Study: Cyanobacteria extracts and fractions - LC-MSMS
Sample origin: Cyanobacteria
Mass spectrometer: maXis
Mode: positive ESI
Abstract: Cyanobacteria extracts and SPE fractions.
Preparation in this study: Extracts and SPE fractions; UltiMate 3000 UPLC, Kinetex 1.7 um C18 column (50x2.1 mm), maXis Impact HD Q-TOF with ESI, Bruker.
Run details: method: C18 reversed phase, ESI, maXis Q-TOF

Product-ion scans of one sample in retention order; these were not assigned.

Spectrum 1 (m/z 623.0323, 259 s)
269.9230,5
287.9355,4
289.9307,6
331.9441,10
351.9523,7
393.9644,19
395.9606,4
413.9727,10
415.9659,10
455.9819,17
457.9836,5
475.9894,18
477.9854,29
478.9829,4
540.0036,87
541.0070,10
558.0151,30
623.0323,100

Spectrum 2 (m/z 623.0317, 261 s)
269.9247,4
289.9312,4
290.9150,4
331.9440,9
351.9516,7
353.9496,4
373.9561,4
393.9629,19
413.9709,11
415.9671,12
455.9832,18
457.9797,7
475.9897,21
477.9851,34
540.0037,86
541.0065,10
558.0140,27
623.0314,100

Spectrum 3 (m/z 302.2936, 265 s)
71.0527,3
84.9300,3
88.0458,2
102.0628,6
106.0586,7
119.0611,3
121.0762,2
258.2677,3
284.2837,16
285.2886,3
302.2941,100

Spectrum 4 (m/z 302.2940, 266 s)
84.9320,12
88.0475,12
106.0619,10
121.0774,5
130.0553,6
137.0724,6
166.9185,4
206.9087,5
215.0440,4
252.9374,4
258.2684,7
260.9129,4
284.2814,18
285.2863,8
302.2942,100

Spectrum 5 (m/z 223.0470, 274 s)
151.0008,11
156.0732,7
169.0134,9
176.9661,17
178.9822,7
190.9809,53
191.9827,18
206.9143,7
207.0162,98
208.0128,13
208.9954,100
209.9946,17
210.9900,16

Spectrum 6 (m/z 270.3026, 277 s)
84.9324,1
85.0713,1
102.1014,2
109.0753,1
114.8932,2
130.9793,2
186.2033,28
187.2069,3
196.1008,1
219.9364,1
226.2406,1
270.3020,100

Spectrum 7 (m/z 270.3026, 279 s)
102.1003,3
184.1879,4
186.2025,27
187.2065,3
270.3026,100

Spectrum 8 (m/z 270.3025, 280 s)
102.1000,3
132.9038,1
184.1852,3
186.2026,29
187.2067,4
270.3026,100

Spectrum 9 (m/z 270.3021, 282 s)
102.1022,5
103.1032,1
158.1724,1
158.9099,1
160.9019,2
184.1867,3
186.2028,35
187.2053,2
188.9028,2
270.3020,100

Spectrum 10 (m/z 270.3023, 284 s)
102.1033,2
160.9030,4
184.1872,2
186.2019,35
187.2067,3
188.9029,2
194.9306,2
196.9298,3
214.8956,2
270.3019,100

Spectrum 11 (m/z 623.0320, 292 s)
289.9314,5
290.9144,4
331.9440,11
351.9512,7
353.9457,5
393.9629,18
413.9710,10
415.9667,9
455.9832,15
457.9777,5
475.9892,19
477.9847,31
478.9874,4
540.0035,81
541.0078,10
558.0156,27
559.0164,4
623.0317,100

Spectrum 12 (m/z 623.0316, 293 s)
289.9325,5
331.9437,8
351.9496,7
353.9461,5
373.9584,4
393.9638,18
413.9712,9
415.9669,12
455.9827,16
457.9797,6
475.9904,18
477.9854,35
478.9817,4
540.0050,87
541.0080,9
558.0156,27
623.0321,100

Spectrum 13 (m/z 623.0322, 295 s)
269.9237,4
289.9319,7
331.9431,12
351.9516,7
373.9553,4
393.9640,22
411.9763,4
413.9709,11
415.9668,13
455.9830,16
457.9776,5
475.9888,19
477.9853,33
478.9848,4
540.0035,87
541.0082,9
558.0157,27
623.0316,100

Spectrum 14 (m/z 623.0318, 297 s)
269.9226,4
289.9303,6
331.9438,8
351.9504,8
353.9464,4
373.9565,3
393.9633,17
395.9619,4
413.9721,11
415.9667,13
455.9817,16
457.9786,5
475.9921,18
477.9855,29
540.0038,78
541.0057,10
558.0151,24
623.0314,100

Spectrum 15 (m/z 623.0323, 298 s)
125.9663,4
289.9320,6
290.9145,4
331.9431,9
351.9502,6
373.9576,4
393.9646,19
413.9717,12
415.9665,12
455.9834,15
457.9810,5
475.9903,18
477.9855,33
540.0045,83
541.0073,10
558.0140,27
623.0320,100

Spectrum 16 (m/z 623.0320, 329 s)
289.9313,5
331.9430,11
333.9374,4
351.9507,9
393.9632,17
413.9706,12
415.9646,13
455.9833,15
457.9792,5
475.9887,16
477.9845,34
540.0038,84
541.0052,9
558.0142,28
623.0322,100

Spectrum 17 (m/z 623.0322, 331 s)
125.9674,4
289.9305,6
309.9408,4
331.9428,10
351.9523,6
353.9436,4
373.9555,4
393.9645,22
413.9708,11
415.9654,13
455.9823,17
457.9788,6
475.9893,22
477.9850,33
540.0039,92
541.0047,10
558.0132,28
623.0318,100

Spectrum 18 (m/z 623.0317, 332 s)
269.9245,4
289.9316,6
291.9273,5
329.9506,4
331.9441,12
333.9382,4
351.9516,7
393.9644,18
413.9709,14
415.9669,12
455.9826,14
457.9804,4
475.9887,17
477.9850,34
540.0035,87
541.0049,9
558.0154,30
623.0317,100

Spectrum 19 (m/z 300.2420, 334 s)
71.0537,6
81.0387,23
82.0440,7
85.0715,22
90.0261,100
91.0303,6
95.0575,33
97.0715,10
107.0610,6
109.0750,26
123.0934,6
145.0776,7
152.9097,7
173.1146,7
186.2043,6
268.9786,6
282.0447,7
284.0200,10

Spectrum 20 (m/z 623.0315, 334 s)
289.9294,4
331.9426,8
351.9531,6
353.9438,4
373.9548,4
393.9636,17
413.9712,13
415.9669,11
455.9831,16
457.9774,6
475.9902,17
477.9862,33
540.0037,79
541.0054,9
558.0150,26
623.0322,100

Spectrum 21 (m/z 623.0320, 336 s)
289.9321,5
290.9156,4
291.9270,4
331.9435,11
351.9510,7
353.9470,4
393.9641,16
395.9606,4
413.9701,11
415.9667,12
455.9826,15
457.9784,6
475.9890,17
477.9857,31
540.0042,84
541.0065,9
558.0148,27
623.0321,100

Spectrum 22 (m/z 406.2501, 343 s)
70.0341,2
133.0757,2
266.8777,2
273.1040,2
303.1365,2
316.2125,10
317.2208,2
334.2264,29
335.2288,8
358.1646,3
406.2501,100

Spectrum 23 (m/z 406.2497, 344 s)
135.0199,2
138.0298,6
224.9177,2
316.2143,11
317.2159,3
326.9306,2
334.2255,49
335.2309,7
406.2500,100

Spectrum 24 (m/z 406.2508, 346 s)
70.0329,1
138.0277,2
210.0557,2
288.2179,2
316.2127,6
317.2185,3
334.2256,41
335.2286,9
336.2299,2
406.2496,100

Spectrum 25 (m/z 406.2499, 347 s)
139.0279,4
210.0591,5
224.9315,4
233.0011,4
288.2125,6
316.2162,15
329.9285,4
334.2255,60
335.2310,8
406.2493,100

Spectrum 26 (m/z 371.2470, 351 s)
105.0427,8
158.9865,5
160.9715,7
195.0086,6
239.1006,12
247.9181,8
255.1035,8
270.9646,11
275.1182,13
285.0992,14
311.1183,65
312.1255,17
321.1270,18
329.1297,100
330.1366,19
331.1300,6

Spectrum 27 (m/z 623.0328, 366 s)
289.9303,9
291.9262,5
331.9432,10
333.9380,4
351.9530,9
393.9646,21
395.9584,4
413.9703,15
415.9674,11
455.9833,17
457.9781,7
475.9911,21
477.9862,37
478.9826,4
540.0034,94
541.0037,9
558.0166,30
623.0316,100

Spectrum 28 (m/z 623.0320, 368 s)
269.9237,5
289.9311,6
290.9157,4
331.9437,10
351.9519,6
393.9641,20
413.9728,12
415.9662,13
455.9840,15
457.9768,5
475.9893,18
477.9850,35
540.0037,86
541.0063,11
558.0154,26
623.0322,100

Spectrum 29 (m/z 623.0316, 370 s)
269.9247,5
289.9312,6
331.9432,11
351.9500,7
353.9451,5
373.9565,5
393.9641,19
395.9589,5
413.9708,13
415.9680,13
455.9828,14
457.9771,6
475.9898,18
477.9850,33
540.0034,92
541.0068,10
558.0146,29
623.0319,100

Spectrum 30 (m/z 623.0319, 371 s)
289.9313,5
290.9158,4
291.9262,4
329.9467,4
331.9449,8
351.9511,8
393.9641,18
413.9707,14
415.9658,13
455.9823,18
457.9802,6
475.9886,20
477.9855,34
478.9827,4
540.0042,89
541.0071,11
558.0167,27
623.0322,100

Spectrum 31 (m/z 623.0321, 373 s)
269.9240,4
289.9322,5
331.9444,10
351.9507,7
353.9462,4
393.9641,20
413.9715,11
415.9664,12
455.9830,15
457.9789,6
475.9888,17
477.9839,30
478.9873,4
540.0043,80
541.0064,10
558.0153,26
623.0323,100

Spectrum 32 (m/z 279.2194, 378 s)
67.0223,30
79.0238,18
81.0399,84
82.0440,7
91.0254,6
93.0417,23
95.0572,100
107.0589,12
109.0745,58
121.0759,14
123.0919,26
131.0620,9
133.0768,6
135.0929,12
137.1086,12
145.0793,8
159.0953,6
279.2175,8

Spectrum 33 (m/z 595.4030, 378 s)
317.1681,100
318.1712,22
335.1796,92
336.1828,20

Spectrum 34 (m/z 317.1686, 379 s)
81.0397,2
95.0572,3
97.9402,3
110.9495,6
128.9619,7
133.0771,2
142.9800,2
145.0785,2
146.9746,3
160.9909,2
164.9875,2
171.0137,2
189.0242,3
209.0700,2
245.0921,4
279.1159,2
297.1264,3
317.1683,100

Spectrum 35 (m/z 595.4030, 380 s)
317.1682,100
318.1718,19
335.1794,97
336.1832,19

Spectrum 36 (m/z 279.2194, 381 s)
67.0217,29
81.0400,100
82.0439,12
83.0573,8
93.0424,21
95.0575,100
96.0594,13
105.0433,11
107.0582,20
109.0749,54
121.0735,17
123.0920,26
131.0595,12
135.0916,9
137.1116,8
147.0921,9
149.0738,11
163.1272,11

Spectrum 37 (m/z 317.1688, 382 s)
91.0254,6
105.0435,10
107.0585,5
110.9488,11
119.0597,6
123.0892,5
128.9603,4
133.0773,7
135.0571,5
143.0614,8
146.9792,6
157.0794,4
159.0942,6
167.0652,5
177.0675,5
183.0961,6
201.1093,6
317.1680,100

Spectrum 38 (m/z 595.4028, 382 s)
317.1685,83
318.1741,18
319.1783,4
323.1889,5
335.1792,100
336.1837,15

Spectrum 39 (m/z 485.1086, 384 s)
90.9468,2
194.9133,2
301.0525,3
317.1664,2
323.1779,2
324.1803,2
335.1754,3
485.1077,100

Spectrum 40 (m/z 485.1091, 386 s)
228.0348,2
285.9918,1
299.0652,1
323.1743,2
324.1842,2
485.1084,100

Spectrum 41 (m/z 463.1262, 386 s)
207.0178,22
223.0485,42
224.0495,11
225.0274,78
226.0279,24
227.0258,8
256.8920,4
266.9870,5
268.9919,6
281.0388,25
282.0405,8
283.0314,5
284.0169,5
285.0035,13
299.0494,100
300.0497,23
302.0505,5
355.0565,7

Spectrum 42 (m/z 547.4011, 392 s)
293.1671,40
294.1710,5
311.1789,100
312.1813,19
329.1900,77
330.1935,13

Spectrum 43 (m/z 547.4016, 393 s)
293.1691,37
294.1710,8
311.1796,100
312.1834,23
329.1909,69
330.1957,11
331.2020,6
545.3663,5

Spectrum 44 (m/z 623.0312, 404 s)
289.9315,6
331.9436,10
351.9507,7
373.9572,4
393.9625,20
395.9588,4
413.9715,13
415.9645,14
455.9820,15
457.9815,7
475.9899,21
477.9841,33
478.9817,5
540.0042,91
541.0062,12
558.0160,32
623.0323,100

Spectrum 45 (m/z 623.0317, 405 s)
289.9308,7
290.9134,4
331.9443,13
351.9501,10
353.9480,4
373.9559,5
393.9634,22
395.9574,5
413.9707,14
415.9661,14
455.9814,20
457.9788,6
475.9899,20
477.9861,35
540.0037,92
541.0074,11
558.0140,30
623.0325,100

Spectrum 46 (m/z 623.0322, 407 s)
289.9314,5
290.9139,5
331.9456,9
351.9507,8
353.9463,4
373.9567,4
393.9629,18
413.9707,12
415.9662,12
455.9829,19
457.9798,5
475.9893,17
477.9862,35
540.0037,93
541.0059,10
558.0142,29
623.0323,100

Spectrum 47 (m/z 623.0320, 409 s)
269.9242,4
287.9344,5
289.9323,6
331.9432,12
351.9526,8
373.9567,4
393.9621,20
413.9706,10
415.9655,14
455.9829,17
457.9788,6
475.9893,19
477.9857,32
540.0038,86
541.0081,10
558.0160,31
623.0325,100

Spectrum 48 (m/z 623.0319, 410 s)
269.9236,4
289.9299,4
290.9152,4
331.9428,10
351.9504,6
353.9479,4
373.9538,4
393.9636,18
413.9708,13
415.9661,11
455.9827,18
457.9783,6
475.9891,19
477.9847,31
540.0047,82
541.0073,9
558.0139,29
623.0320,100

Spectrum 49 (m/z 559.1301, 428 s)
158.9424,3
216.9191,2
225.0296,2
316.8952,2
357.0639,2
559.1287,100

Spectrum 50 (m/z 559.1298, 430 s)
223.0459,1
225.0259,1
268.9899,1
358.0587,1
559.1294,100

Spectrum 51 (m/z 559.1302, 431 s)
128.9265,1
184.8673,1
225.0446,1
226.9381,1
227.0245,1
236.9092,1
301.0504,1
301.2022,1
357.0557,1
556.3691,1
559.1298,100

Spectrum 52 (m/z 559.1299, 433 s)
184.8711,3
216.9062,3
288.8288,3
559.1285,100

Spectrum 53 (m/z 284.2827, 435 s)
81.0425,5
88.0448,6
102.0656,12
116.0810,4
200.1844,8
240.2492,4
241.2560,4
284.2818,100

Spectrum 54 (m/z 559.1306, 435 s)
90.9453,5
164.8986,4
184.8725,5
200.9388,3
226.9382,5
559.1295,100

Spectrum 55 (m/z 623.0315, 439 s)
269.9236,4
287.9344,4
289.9311,5
291.9284,4
329.9489,4
331.9446,12
351.9507,11
393.9634,20
413.9705,12
415.9650,12
455.9817,16
457.9797,7
475.9912,21
477.9856,31
540.0035,92
541.0063,10
558.0147,30
623.0312,100

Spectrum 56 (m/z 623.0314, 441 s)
269.9232,5
289.9308,5
291.9279,4
331.9443,10
351.9523,6
353.9472,4
373.9559,4
393.9643,21
413.9698,13
415.9669,10
455.9830,16
457.9788,5
475.9896,17
477.9861,33
540.0036,83
541.0077,9
558.0150,29
623.0318,100

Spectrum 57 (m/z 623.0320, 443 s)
269.9242,4
289.9295,4
291.9270,4
331.9454,10
333.9398,4
351.9528,7
393.9645,16
413.9698,13
415.9652,10
455.9827,15
475.9902,19
477.9858,35
478.9813,4
540.0041,80
541.0057,9
558.0160,24
623.0311,100

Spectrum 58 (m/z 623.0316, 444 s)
269.9227,5
289.9308,5
329.9477,4
331.9445,12
351.9513,8
353.9480,5
393.9629,20
395.9583,4
413.9708,12
415.9679,13
455.9822,17
457.9809,6
475.9888,20
477.9852,34
540.0032,91
541.0062,9
558.0153,28
623.0315,100

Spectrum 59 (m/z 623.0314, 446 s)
269.9238,5
289.9312,6
290.9143,4
331.9438,8
333.9418,4
351.9493,6
353.9432,4
393.9640,18
413.9702,11
415.9653,9
455.9803,17
457.9789,5
475.9900,16
477.9845,27
540.0040,79
541.0081,8
558.0150,28
623.0314,100

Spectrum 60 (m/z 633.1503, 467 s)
184.8697,6
185.8665,1
225.0420,1
226.8565,1
241.0794,1
242.8384,1
244.8305,1
252.8595,2
283.0355,1
330.2348,1
346.7797,1
357.0558,2
437.1884,1
633.1508,100

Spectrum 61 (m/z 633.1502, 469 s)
184.8701,1
355.0620,1
357.0565,2
633.1505,100

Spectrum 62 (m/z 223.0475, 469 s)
114.9220,19
169.0162,22
190.9817,100
191.9777,24
207.0182,63
208.9940,64
209.9954,28

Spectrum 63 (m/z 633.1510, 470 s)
80.9190,2
184.8694,7
186.8718,1
285.8130,1
293.2037,2
294.8553,2
346.7811,3
357.0501,2
373.0868,1
430.8279,1
633.1508,100

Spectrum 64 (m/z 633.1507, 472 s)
184.8714,14
194.9252,3
200.9356,3
242.8297,3
284.8062,3
294.8685,3
346.7824,3
437.1950,3
633.1493,100

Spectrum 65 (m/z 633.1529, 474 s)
80.9198,6
88.8830,5
158.9433,10
184.8694,19
185.8715,5
226.8584,5
226.9445,5
282.8114,6
294.8562,7
344.7794,5
346.7805,8
433.2311,6
446.7031,5
633.1514,100

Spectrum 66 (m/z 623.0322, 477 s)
269.9243,5
289.9318,5
291.9267,4
331.9445,9
333.9399,4
351.9504,8
353.9465,4
393.9628,18
413.9709,10
415.9670,11
455.9834,18
457.9802,5
475.9897,18
477.9854,31
540.0042,94
541.0043,9
558.0149,24
623.0325,100

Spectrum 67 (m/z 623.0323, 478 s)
269.9231,4
289.9316,5
331.9437,11
351.9512,8
373.9547,4
393.9633,17
395.9605,4
413.9705,12
415.9677,12
455.9826,16
457.9809,5
475.9896,18
477.9864,31
478.9808,5
540.0040,79
541.0074,10
558.0144,25
623.0325,100

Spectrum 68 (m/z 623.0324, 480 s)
287.9353,4
289.9313,5
290.9127,4
331.9442,8
333.9408,4
351.9520,8
393.9633,16
413.9717,11
415.9667,12
455.9829,17
457.9767,5
475.9909,20
477.9856,33
478.9907,4
540.0043,81
541.0082,10
558.0147,27
623.0327,100

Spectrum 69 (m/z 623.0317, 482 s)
289.9299,4
331.9444,9
333.9380,4
351.9509,5
393.9640,15
413.9701,8
415.9659,11
455.9822,15
457.9777,4
475.9899,18
477.9842,28
540.0042,74
541.0037,8
558.0170,22
623.0312,100

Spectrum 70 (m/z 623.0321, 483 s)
289.9318,4
290.9172,4
329.9485,4
331.9440,10
333.9390,4
351.9537,7
393.9633,16
395.9604,5
413.9702,11
415.9668,12
455.9821,14
457.9799,5
475.9899,19
477.9848,31
540.0032,80
541.0065,11
558.0139,25
623.0311,100

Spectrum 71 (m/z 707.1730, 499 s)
158.9460,2
184.8687,9
200.9342,5
223.0511,2
284.7971,3
305.0066,2
342.7652,4
350.8262,2
404.7315,2
505.6857,3
506.6868,2
707.1717,100

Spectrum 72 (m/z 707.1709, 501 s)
184.8701,2
200.9356,2
223.0484,1
225.0452,1
226.9345,1
284.8061,1
285.9959,1
339.1772,1
355.0612,1
356.0566,1
357.0603,1
358.0587,1
359.0169,1
361.0267,1
373.0897,1
431.0816,1
446.7062,1
707.1705,100

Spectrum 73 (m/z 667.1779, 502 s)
149.0216,20
167.0355,30
221.0701,16
225.0273,19
239.0797,37
266.9867,15
284.8024,12
285.0006,17
299.0504,24
341.0075,41
342.0046,13
355.0624,32
359.0186,100
360.0198,33
361.0196,17
418.9848,12
429.0847,25
622.0292,17

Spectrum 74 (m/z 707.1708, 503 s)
90.9480,1
184.8685,1
200.9347,1
223.0500,1
284.8008,2
284.9989,1
299.0504,2
301.0496,1
346.7823,1
355.0619,2
357.0588,3
361.0179,1
371.0948,1
429.0787,1
446.7099,1
447.7124,1
508.6967,1
707.1705,100
